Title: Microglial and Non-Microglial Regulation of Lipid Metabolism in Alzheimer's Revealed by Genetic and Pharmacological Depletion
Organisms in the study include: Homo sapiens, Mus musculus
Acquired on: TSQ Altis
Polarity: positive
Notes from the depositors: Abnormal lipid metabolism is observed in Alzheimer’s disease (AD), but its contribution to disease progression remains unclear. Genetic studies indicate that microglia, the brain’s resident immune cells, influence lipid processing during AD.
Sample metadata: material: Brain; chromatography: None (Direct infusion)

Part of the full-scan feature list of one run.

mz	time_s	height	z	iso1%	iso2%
684.9	336	3.8e5	-	-	-
686.5	336	3.8e5	-	-	-
985.3	336	3.8e5	-	-	-
852.8	336	3.5e5	-	-	-
997.6	336	2.4e5	-	-	-
696.4	337	4.2e5	-	-	-
897.2	337	4.1e5	-	-	-
930.3	337	4.0e5	-	-	-
646.3	337	3.8e5	-	-	-
654.0	337	3.6e5	-	-	-
667.5	337	3.4e5	-	-	-
650.0	337	3.3e5	-	-	-
673.2	337	3.2e5	-	-	-
621.6	337	2.7e5	-	-	-
612.7	338	4.1e5	-	-	-
956.1	338	4.0e5	-	-	-
939.3	338	3.9e5	-	-	-
678.2	338	3.9e5	-	-	-
615.0	338	3.9e5	-	-	-
949.8	338	3.8e5	-	-	-
644.2	338	3.8e5	-	-	-
610.9	339	4.1e5	-	-	-
623.0	339	3.8e5	-	-	-
882.6	339	3.8e5	-	-	-
982.1	339	3.6e5	-	-	-
698.9	339	3.2e5	-	-	-
923.1	339	2.7e5	-	-	-
910.6	339	4.2e5	-	-	-
940.0	339	4.1e5	-	-	-
875.6	339	4.0e5	-	-	-
757.2	339	4.0e5	-	-	-
857.6	339	3.9e5	-	-	-
915.4	339	3.9e5	-	-	-
664.5	339	3.9e5	-	-	-
772.1	339	3.5e5	-	-	-
656.3	339	3.4e5	-	-	-
745.1	340	4.0e5	-	-	-
933.7	340	4.0e5	-	-	-
996.2	340	4.0e5	-	-	-
713.6	340	3.4e5	-	-	-
609.9	340	3.4e5	-	-	-
695.9	340	3.3e5	-	-	-
614.0	340	3.2e5	-	-	-
906.2	340	3.1e5	-	-	-
646.0	340	2.7e5	-	-	-
914.9	341	3.9e5	-	-	-
829.1	341	3.8e5	-	-	-
686.7	341	3.5e5	-	-	-
888.9	342	4.0e5	-	-	-
937.1	342	3.8e5	-	-	-
603.0	342	3.6e5	-	-	-
676.1	342	3.5e5	-	-	-
822.9	342	3.4e5	-	-	-
677.0	342	3.3e5	-	-	-
951.0	342	3.0e5	-	-	-
712.2	342	2.7e5	-	-	-
604.1	342	2.7e5	-	-	-
907.0	343	4.2e5	-	-	-
887.8	343	4.0e5	-	-	-
843.9	343	3.9e5	-	-	-
959.4	343	3.7e5	-	-	-
925.1	343	3.6e5	-	-	-
718.8	343	3.1e5	-	-	-
893.7	343	4.2e5	-	-	-
947.3	343	3.8e5	-	-	-
772.9	343	3.8e5	-	-	-
749.4	343	3.7e5	-	-	-
710.4	343	3.7e5	-	-	-
708.7	343	3.6e5	-	-	-
969.8	343	3.4e5	-	-	-
905.8	344	4.0e5	-	-	-
989.7	344	3.8e5	-	-	-
975.0	344	3.7e5	-	-	-
711.2	344	3.6e5	-	-	-
618.0	344	3.5e5	-	-	-
623.5	344	3.0e5	-	-	-
917.2	345	4.2e5	-	-	-
882.3	345	4.1e5	-	-	-
859.2	345	4.1e5	-	-	-
803.2	345	3.7e5	-	-	-
601.7	345	3.7e5	-	-	-
983.7	345	3.3e5	-	-	-
715.8	345	2.8e5	-	-	-
910.4	346	4.1e5	-	-	-
619.7	346	4.1e5	-	-	-
979.5	346	4.1e5	-	-	-
684.5	346	4.0e5	-	-	-
896.9	346	4.0e5	-	-	-
856.8	346	3.9e5	-	-	-
645.6	346	3.8e5	-	-	-
721.2	346	3.7e5	-	-	-
683.7	346	2.9e5	-	-	-
720.1	346	2.8e5	-	-	-
971.9	347	4.3e5	-	-	-
890.7	347	4.2e5	-	-	-
932.5	347	4.1e5	-	-	-
886.2	347	3.7e5	-	-	-
661.7	347	3.6e5	-	-	-
675.1	347	3.6e5	-	-	-
915.9	347	3.2e5	-	-	-
